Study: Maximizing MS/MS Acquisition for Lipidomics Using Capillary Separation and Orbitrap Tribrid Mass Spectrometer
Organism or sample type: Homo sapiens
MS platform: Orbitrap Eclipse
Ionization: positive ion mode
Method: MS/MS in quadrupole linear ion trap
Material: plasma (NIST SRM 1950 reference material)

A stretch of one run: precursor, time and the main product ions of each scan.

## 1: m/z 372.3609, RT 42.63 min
56.902 227
71.003 251
72.048 121
72.981 312
73.980 118
91.032 354
101.051 340
102.076 148
111.020 652
111.979 281
129.066 999
130.071 314
146.993 399
147.978 168
284.965 179
285.960 458
356.024 313
358.791 361

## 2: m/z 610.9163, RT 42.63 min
166.925 78
239.082 215
240.045 115
282.102 74
284.779 108
285.185 80
286.026 139
300.018 174
355.041 586
356.195 999
385.071 67
400.997 64
416.042 75
426.910 143
468.909 256
511.039 222
514.843 140
542.773 144

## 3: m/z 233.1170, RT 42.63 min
57.006 999
59.006 326
69.017 314
81.051 262
93.066 350
106.964 477
121.108 462
135.096 376
144.968 335
148.963 240
163.124 310
175.047 265
177.033 823
178.075 239
187.073 254
191.130 491
205.111 215
215.136 302

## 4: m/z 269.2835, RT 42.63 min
54.975 274
57.041 114
69.002 31
80.986 66
83.039 55
85.097 44
95.114 48
96.906 23
99.020 999
123.016 18
125.166 28
135.092 19
149.116 18
153.035 19
171.037 18
195.086 31
213.146 47
251.153 19

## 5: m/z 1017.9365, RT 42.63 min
94.987 110
97.067 207
109.124 89
119.136 90
133.135 171
135.164 203
147.050 339
160.978 413
175.190 138
189.010 187
219.041 94
228.927 95
246.855 113
259.172 107
347.233 142
369.360 999
649.513 119
1017.949 291

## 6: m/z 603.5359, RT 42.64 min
67.052 396
69.088 611
71.046 297
81.083 898
83.001 583
95.083 999
96.058 289
97.108 580
111.118 331
121.112 474
122.060 220
123.105 354
135.093 508
149.083 313
248.267 239
264.276 538
265.290 596
266.172 487

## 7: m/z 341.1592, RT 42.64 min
54.912 131
56.967 166
68.972 53
71.082 97
72.978 885
74.928 37
81.046 73
85.061 39
95.039 82
99.046 999
105.132 34
109.141 57
111.049 57
133.112 40
299.062 41
323.253 32
325.028 400
325.713 36

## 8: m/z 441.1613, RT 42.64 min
56.989 54
69.013 24
97.102 22
98.968 999
109.137 39
121.028 33
127.113 31
135.045 26
153.035 30
158.987 97
265.216 27
315.104 32
352.086 380
356.748 208
371.010 31
381.302 66
385.201 23
399.332 23

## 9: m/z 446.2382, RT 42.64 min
72.999 306
74.024 73
91.023 250
92.115 80
99.035 999
102.067 72
139.091 64
149.036 156
150.009 128
166.961 138
203.126 381
204.152 265
205.029 196
226.027 86
340.871 75
342.053 207
359.030 393
359.990 885

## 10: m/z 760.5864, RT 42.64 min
85.963 41
184.120 999
185.081 320
186.043 111

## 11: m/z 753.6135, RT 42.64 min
83.083 11
86.093 45
87.119 13
88.037 11
124.883 15
184.081 999
185.024 274
185.967 106
364.190 11
570.537 53
570.883 28
572.407 16
696.495 12

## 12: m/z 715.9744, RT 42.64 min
384.765 345
385.467 259
385.839 407
400.759 509
427.865 536
442.724 355
443.120 186
468.810 281
469.819 739
470.304 264
484.890 355
512.008 999
515.858 333
543.917 319
565.063 233
565.969 260
579.876 536
607.022 702

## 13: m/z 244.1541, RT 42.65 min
54.942 943
56.975 77
73.063 324
81.056 45
83.097 999
95.063 52
109.146 52
111.950 42
140.995 61
142.070 42
159.954 187
162.172 64
163.039 44
169.910 42
184.002 59
188.003 97
216.052 103
233.972 46

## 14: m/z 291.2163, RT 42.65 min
56.926 378
58.910 107
68.970 137
81.096 117
83.022 114
89.035 121
95.047 171
104.998 180
109.035 140
121.017 999
123.034 181
135.073 123
151.085 151
179.040 219
197.069 469
213.182 114
230.930 111
273.086 245

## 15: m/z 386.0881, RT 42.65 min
73.008 240
74.006 168
90.955 183
148.904 131
150.001 122
167.056 161
168.005 156
220.996 258
222.066 399
225.081 614
226.116 766
239.041 296
239.767 135
240.113 262
245.093 146
296.131 178
300.095 257
357.963 999

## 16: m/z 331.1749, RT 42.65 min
57.040 107
71.059 74
72.933 59
81.008 77
83.114 58
91.103 111
92.018 62
99.075 999
106.996 53
107.934 123
116.957 73
148.848 64
176.931 76
186.891 64
229.028 152
271.056 181
285.281 40
313.359 100

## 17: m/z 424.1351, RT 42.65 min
72.093 65
85.034 41
89.069 57
99.025 999
102.049 72
205.803 40
223.088 58
239.205 62
284.709 72
288.096 60
351.886 68
353.845 562
354.423 75
354.955 47
357.776 40
382.026 113
389.371 71
407.378 77

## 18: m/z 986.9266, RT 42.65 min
81.042 360
95.080 138
97.121 102
103.071 113
107.073 128
109.137 195
135.046 207
149.079 158
162.957 111
174.942 119
303.236 147
321.119 290
338.052 269
338.356 775
369.305 999
545.330 127
726.668 112
817.627 101

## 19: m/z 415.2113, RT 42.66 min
57.063 29
71.080 57
72.970 47
74.091 78
85.041 60
88.117 26
91.029 46
92.070 26
102.115 56
111.092 67
119.133 999
120.152 485
122.991 27
129.013 111
146.943 44
255.072 46
344.967 53
345.922 177

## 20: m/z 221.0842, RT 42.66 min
56.952 49
72.981 183
75.042 60
83.076 33
91.009 176
92.016 28
93.011 81
94.996 32
107.063 32
121.050 39
139.051 35
145.068 29
148.935 999
163.139 31
177.148 58
181.125 39
205.034 30
209.044 70

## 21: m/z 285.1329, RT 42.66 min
55.026 316
56.973 900
62.976 306
71.046 417
81.003 384
83.041 430
88.033 359
95.090 424
98.992 712
109.010 392
125.024 285
142.060 502
143.049 373
144.081 336
159.996 277
225.149 290
269.006 999
270.899 328

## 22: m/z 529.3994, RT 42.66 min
85.035 60
86.040 54
102.116 416
103.040 85
104.125 776
109.036 23
153.067 17
184.078 999
283.062 19
346.377 20
395.255 16
410.924 22
411.276 24
417.267 16
427.281 15
451.528 21
511.379 198
529.396 927

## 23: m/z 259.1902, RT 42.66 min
57.034 518
69.056 441
80.937 321
95.122 451
101.095 289
105.102 523
107.019 427
109.029 642
111.082 457
119.029 484
123.054 777
129.099 345
133.085 643
135.088 300
147.051 999
161.184 353
175.010 301
217.234 364

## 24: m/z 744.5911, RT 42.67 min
86.069 41
184.065 999
400.726 30
412.720 33
413.753 28
428.830 47
455.802 66
470.835 45
497.667 35
498.026 42
512.909 58
538.788 52
539.467 31
539.963 149
603.489 150
603.896 31
621.432 42
621.912 86

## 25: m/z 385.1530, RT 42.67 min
73.010 177
91.125 277
149.006 273
166.971 325
221.088 306
223.126 361
225.050 526
226.100 262
227.013 999
227.758 189
228.881 149
238.983 210
241.005 480
245.975 155
297.016 309
298.994 197
301.105 405
358.936 243

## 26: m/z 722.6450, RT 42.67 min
73.995 999
74.930 77
80.940 75
95.109 85
123.132 166
159.002 74
358.802 64
361.187 140
364.106 88
369.256 121
425.279 70
428.145 73
541.300 105
554.249 89
578.604 88
653.610 67
665.381 105
706.953 86

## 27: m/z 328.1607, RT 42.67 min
56.973 142
70.975 36
73.041 65
83.986 34
91.089 64
95.047 44
96.016 34
98.972 255
102.091 40
111.143 43
154.147 44
154.873 34
221.087 886
225.058 330
227.045 61
233.029 39
239.012 999
310.252 35

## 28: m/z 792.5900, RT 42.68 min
86.058 43
109.024 27
142.083 89
143.158 35
184.095 999
184.942 36
264.253 85
315.390 465
315.906 26
493.509 33
519.444 31
521.346 36
521.803 41
575.593 48
651.492 63
733.410 37
774.576 30
775.333 177

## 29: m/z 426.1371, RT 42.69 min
58.991 46
99.068 37
211.090 27
229.002 999
231.047 66
271.016 696
284.978 24
297.728 33
348.862 101
349.191 140
355.770 845
356.980 43
357.732 28
369.832 24
370.450 29
383.729 127
384.170 97
409.139 44

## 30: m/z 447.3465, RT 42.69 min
57.000 178
70.956 195
72.092 146
73.049 147
85.122 242
90.978 110
99.104 99
100.109 96
148.995 999
150.030 316
151.195 90
167.014 140
167.848 115
343.917 105
358.794 83
361.014 179
361.966 316
362.357 124

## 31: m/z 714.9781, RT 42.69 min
121.143 141
355.723 340
383.806 594
397.796 152
398.711 280
399.778 110
424.792 252
425.789 839
467.915 687
482.822 320
484.214 106
509.929 999
513.765 398
542.018 444
563.846 172
577.997 495
590.981 327
604.978 443

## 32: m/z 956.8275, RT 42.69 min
80.984 201
100.031 999
234.284 172
243.000 188
352.109 162
496.424 169
510.741 157
560.571 154
563.265 189
628.666 226
632.486 154
655.321 236
657.000 191
672.616 544
673.734 279
674.435 353
844.707 207
854.698 246

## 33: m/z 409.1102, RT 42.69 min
69.040 68
71.034 55
80.996 42
83.021 60
95.118 46
96.981 56
123.158 76
133.035 50
183.055 52
229.063 999
246.750 83
247.171 61
271.026 528
284.014 40
285.265 47
349.132 72
352.763 39
373.295 39

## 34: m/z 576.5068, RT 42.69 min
66.990 479
69.011 491
71.092 409
81.054 839
83.087 418
84.083 178
85.067 228
95.095 999
96.050 204
97.097 410
107.142 182
109.061 603
111.063 194
121.087 233
123.146 503
135.068 223
137.128 177
239.239 176

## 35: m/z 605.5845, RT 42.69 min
67.023 348
69.035 430
71.025 423
81.038 711
85.075 259
95.080 788
96.111 137
97.094 445
109.034 486
111.069 275
121.116 244
135.162 377
247.097 130
265.165 416
266.265 147
299.266 724
346.372 971
570.525 999

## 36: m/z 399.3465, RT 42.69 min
70.967 322
88.060 576
101.040 274
111.943 168
129.035 350
147.092 288
165.154 295
193.026 198
199.007 235
221.182 242
239.020 283
248.996 299
267.171 703
277.158 922
295.111 413
356.683 798
358.736 695
372.741 999

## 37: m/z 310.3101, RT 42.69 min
56.952 319
58.976 627
59.933 138
69.099 281
82.946 243
95.077 144
97.098 175
101.065 999
107.075 137
111.133 240
114.120 191
123.008 149
142.061 118
148.914 114
177.086 150
233.291 118
265.310 150
292.250 112

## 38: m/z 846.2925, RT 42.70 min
80.972 115
90.953 124
148.944 422
167.054 200
221.143 899
225.038 795
239.136 999
280.914 146
295.059 563
299.076 805
354.934 300
368.992 279
549.545 415
573.325 194
575.510 155
578.562 108
601.651 191
740.145 128

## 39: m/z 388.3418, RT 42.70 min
56.891 124
71.065 167
72.980 54
83.102 40
91.006 45
100.964 179
111.103 533
129.028 999
146.983 548
150.077 49
225.938 39
226.904 54
228.073 51
285.003 128
298.148 40
354.836 113
355.207 84
371.111 66

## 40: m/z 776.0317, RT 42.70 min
316.292 196
384.752 644
426.005 168
426.799 579
441.789 298
468.949 706
483.745 258
484.118 179
510.901 999
514.831 517
515.850 234
526.953 165
542.926 495
552.930 185
578.894 559
591.963 221
605.981 419
716.055 619

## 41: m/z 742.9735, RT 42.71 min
184.023 999
301.186 170
398.845 179
411.706 305
412.088 336
426.506 241
453.496 287
482.772 276
483.742 187
495.757 211
504.817 221
510.697 492
511.076 466
524.835 316
537.954 693
578.206 169
619.879 918
701.153 194

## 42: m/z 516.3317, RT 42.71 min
68.989 18
73.984 21
85.000 124
88.022 25
90.998 21
102.133 999
119.120 281
127.128 29
135.143 41
168.967 18
225.241 17
279.216 19
294.912 18
327.345 57
350.434 24
355.244 231
397.477 17
415.496 35

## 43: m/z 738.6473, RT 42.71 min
86.075 28
122.072 10
125.018 18
175.075 11
184.068 999
185.125 179
359.070 14
375.705 11
439.499 10
466.505 22
529.148 15
589.475 19
622.802 11

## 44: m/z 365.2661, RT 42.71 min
57.034 453
59.081 295
66.942 374
81.093 713
85.025 434
88.086 999
108.978 683
111.079 925
139.087 331
141.003 297
148.877 560
150.854 345
197.062 527
221.190 478
287.156 297
305.109 703
307.182 328
347.318 702

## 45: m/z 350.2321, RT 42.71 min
56.952 265
73.985 348
105.098 163
133.162 156
143.043 302
146.970 166
163.963 390
171.094 646
206.058 291
224.100 204
229.003 334
229.786 270
233.928 177
252.132 616
294.231 834
308.236 185
332.746 258
350.236 999

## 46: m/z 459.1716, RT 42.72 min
90.966 193
149.009 509
149.980 446
159.008 999
166.998 486
221.023 488
222.077 458
224.864 410
225.179 397
225.823 260
226.160 210
239.007 429
240.065 584
298.788 243
299.151 373
299.910 732
314.134 219
383.290 762

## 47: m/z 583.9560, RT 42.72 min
123.104 34
216.214 40
355.941 248
371.778 50
382.871 43
383.745 999
384.386 76
397.707 54
399.990 34
424.734 68
425.785 896
440.787 55
467.934 727
482.792 35
509.950 441
510.436 40
524.992 48
551.988 294

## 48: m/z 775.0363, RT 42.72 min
314.376 396
315.246 999
355.683 132
398.758 99
399.760 110
425.897 284
440.802 116
467.886 318
482.932 96
508.838 105
509.842 536
513.840 187
525.962 122
541.946 273
578.005 263
591.015 117
605.077 276
715.017 272

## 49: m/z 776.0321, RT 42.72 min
358.671 210
387.069 219
402.653 246
428.946 499
470.881 663
474.708 183
485.949 469
497.759 277
512.861 999
516.786 380
544.049 190
544.903 495
545.206 251
566.832 323
580.982 549
593.955 306
608.040 489
718.014 650

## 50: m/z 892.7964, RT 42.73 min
74.054 999
88.018 57
264.235 88
339.050 210
538.003 65
580.435 53
591.346 137
592.000 55
592.695 71
593.501 168
594.776 65
595.518 57
598.388 54
604.544 63
609.519 68
621.434 77
624.794 111
748.502 70

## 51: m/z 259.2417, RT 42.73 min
54.918 299
57.019 446
68.977 251
80.953 331
95.112 516
101.064 271
105.027 430
107.032 295
111.027 251
119.092 446
123.065 600
129.015 271
133.136 580
147.088 999
161.046 227
175.088 326
216.931 233
241.089 297

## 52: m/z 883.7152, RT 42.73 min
80.901 259
93.061 204
95.048 500
109.142 368
162.933 212
199.046 220
306.154 233
339.371 632
341.329 195
401.285 207
525.625 333
527.437 244
577.449 296
599.519 999
601.684 453
605.672 271
627.586 322
847.950 202

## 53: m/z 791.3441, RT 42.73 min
85.976 34
95.036 24
121.156 41
141.991 41
184.056 999
264.146 25
314.299 232
314.713 35
315.293 469
315.877 46
493.554 38
526.026 28
547.418 43
647.747 38
651.493 50
651.828 26
733.374 25
775.426 106

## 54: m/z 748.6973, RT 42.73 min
74.054 218
83.004 155
100.133 804
146.997 80
184.033 999
185.093 113
279.332 56
385.287 161
454.666 44
537.699 63
565.949 44
615.556 57
624.625 67
624.927 150
647.434 35
652.546 37
694.553 37
731.671 48

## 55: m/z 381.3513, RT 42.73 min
55.037 274
56.916 333
67.035 333
69.050 912
71.082 375
81.054 813
85.070 360
95.098 999
109.036 905
111.054 339
123.106 386
135.132 813
147.059 465
149.141 395
160.953 314
177.123 278
212.972 369
265.193 512

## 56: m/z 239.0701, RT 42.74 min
56.976 379
58.926 160
69.001 170
72.950 388
81.010 126
89.064 480
91.097 785
95.134 240
105.067 431
119.134 142
123.046 236
135.019 158
137.011 159
161.045 132
163.015 126
178.977 158
193.130 162
221.128 999

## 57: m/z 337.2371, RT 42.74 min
56.989 796
58.961 321
68.953 191
81.010 218
83.080 184
86.998 390
95.105 389
109.068 164
123.065 207
136.931 167
149.023 200
221.099 872
231.160 173
239.075 219
249.186 999
263.146 211
277.164 821
319.092 211

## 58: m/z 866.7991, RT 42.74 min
74.029 366
121.041 199
183.962 649
563.404 171
564.413 187
565.489 698
566.468 999
566.976 187
567.656 526
579.637 298
591.510 385
592.575 487
593.544 537
598.452 258
605.559 313
606.471 233
722.511 372
781.475 212

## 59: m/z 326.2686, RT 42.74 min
56.900 320
59.044 746
62.042 96
70.943 230
85.120 166
89.058 216
94.993 75
117.090 101
121.092 254
139.180 65
164.917 62
183.016 204
207.110 70
225.117 60
234.992 60
242.027 999
283.952 125
309.087 93

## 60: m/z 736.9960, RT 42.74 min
74.028 238
88.115 999
356.833 189
427.091 146
440.955 86
469.022 163
472.824 105
483.779 146
484.873 122
510.788 254
535.175 86
552.967 339
557.868 111
617.013 94
619.811 344
658.849 585
703.623 108
719.418 84

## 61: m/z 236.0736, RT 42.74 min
55.944 100
56.990 346
57.982 156
58.941 63
73.960 47
76.941 60
89.025 40
95.083 394
102.098 83
104.019 182
104.917 91
120.963 46
122.995 64
140.922 496
179.102 87
179.982 414
218.092 43
219.031 999

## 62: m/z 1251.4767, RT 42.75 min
146.994 157
369.307 149
398.863 110
413.011 94
454.893 155
468.861 163
496.935 315
499.037 101
509.722 99
510.875 127
511.895 140
538.819 417
585.146 89
619.822 208
620.219 92
620.889 999
621.458 150
698.903 135

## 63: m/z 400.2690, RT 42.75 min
57.013 594
71.046 309
83.096 174
85.088 262
88.046 999
100.951 322
102.086 187
129.006 221
147.048 366
150.993 199
199.067 487
200.028 187
221.282 259
239.113 458
249.216 776
267.288 840
277.199 781
295.110 451

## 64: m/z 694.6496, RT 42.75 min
356.681 71
357.209 67
370.354 146
384.725 289
399.896 81
426.843 334
440.964 78
441.782 74
442.096 70
468.770 322
469.231 82
483.926 154
511.049 392
525.871 361
553.028 999
557.929 102
584.873 193
634.941 101

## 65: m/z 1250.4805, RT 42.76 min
161.164 271
257.236 195
398.764 233
411.434 326
411.776 386
439.787 291
467.773 278
496.140 215
509.816 290
510.563 200
511.368 508
524.805 213
537.809 405
577.910 206
593.950 196
618.915 457
619.973 999
621.098 273

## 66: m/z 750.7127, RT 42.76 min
85.046 192
88.035 86
100.037 31
102.115 999
146.879 20
175.098 28
184.082 31
185.042 20
305.229 20
359.100 16
361.216 59
390.315 26
553.001 17
556.794 30
626.615 77
637.276 17
706.793 20
732.615 30

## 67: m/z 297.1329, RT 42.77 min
54.922 466
57.047 316
69.028 138
72.978 190
80.974 342
90.954 209
93.050 77
96.995 81
107.018 77
111.064 90
121.163 84
225.028 426
225.974 323
226.939 999
227.865 73
229.008 118
281.204 121
282.998 177

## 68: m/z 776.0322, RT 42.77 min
386.718 530
428.670 293
429.676 482
430.040 254
443.689 247
471.807 443
486.978 340
512.745 442
513.920 967
516.822 294
517.698 996
529.918 296
545.683 419
546.109 368
581.913 616
594.934 502
609.057 482
718.988 999

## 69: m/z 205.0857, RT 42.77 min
54.961 521
56.946 342
87.980 534
93.951 398
102.098 407
115.133 506
124.118 318
131.910 370
133.021 678
135.109 480
149.048 364
149.961 998
153.150 301
160.050 999
177.793 525
178.117 549
187.973 504
191.047 359

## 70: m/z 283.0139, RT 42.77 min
54.927 102
88.044 344
142.067 999

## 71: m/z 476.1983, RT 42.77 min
88.044 256
142.028 999
222.058 111
223.009 192
224.014 94
225.974 202
227.024 127
227.911 107
240.158 150
241.197 199
284.804 79
298.097 213
300.013 95
301.135 97
301.817 89
355.962 101
371.130 105
372.056 137

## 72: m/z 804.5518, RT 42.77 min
86.047 205
88.067 25
90.988 22
111.094 24
141.973 83
145.952 33
146.909 198
183.974 354
314.820 27
439.143 23
495.296 148
551.313 67
551.676 36
599.542 147
607.421 109
621.175 30
621.519 999
745.554 387

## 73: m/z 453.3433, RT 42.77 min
57.004 61
70.921 95
83.100 66
85.080 66
95.099 68
108.966 45
209.169 160
226.194 88
254.998 47
281.246 42
336.311 180
343.312 62
355.723 64
369.207 56
393.340 53
417.078 45
435.322 999
444.318 49

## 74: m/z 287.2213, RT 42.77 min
69.094 976
81.072 468
83.114 497
95.099 555
97.122 275
99.014 999
107.140 287
109.129 791
111.096 927
121.145 315
123.144 317
135.080 642
147.060 783
149.085 286
161.002 782
163.000 413
175.103 439
189.162 308
